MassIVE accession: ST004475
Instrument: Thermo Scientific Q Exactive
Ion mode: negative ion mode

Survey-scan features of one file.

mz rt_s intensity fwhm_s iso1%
816.575 72 1.9e5 3 -
649.508 72 1.8e5 2 -
394.259 72 1.6e5 2 -
479.337 72 1.4e5 7 -
451.306 72 1.3e5 6 -
282.995 72 1.1e5 5 -
405.286 72 2.7e5 3 -
375.025 72 2.5e5 6 -
358.994 72 2.3e5 4 -
421.300 72 2.3e5 7 -
359.187 72 2.1e5 3 -
866.590 72 1.9e5 3 -
415.288 72 1.9e5 7 -
289.184 72 1.9e5 3 -
635.492 72 1.8e5 3 -
309.280 72 1.8e5 2 -
298.156 72 1.8e5 4 -
443.247 72 1.7e5 5 -
237.150 72 1.6e5 3 -
372.275 72 1.5e5 4 -
222.921 72 1.2e5 6 -
319.195 73 3.7e5 2 -
301.006 73 3.5e5 3 -
223.134 73 3.1e5 11 -
486.080 73 3.0e5 2 -
221.155 73 2.9e5 11 -
377.004 73 2.6e5 3 -
79.956 73 1.9e5 2 -
275.169 73 1.8e5 2 -
249.150 73 1.6e5 10 -
315.254 74 2.6e5 3 -
241.217 74 2.5e5 4 -
513.664 74 2.1e5 2 -
339.290 74 2.0e5 3 -
356.190 74 1.9e5 3 -
313.165 74 1.1e5 7 -
578.346 74 3.7e5 3 -
301.015 74 3.3e5 2 -
299.202 74 3.1e5 7 -
330.175 74 3.0e5 3 -
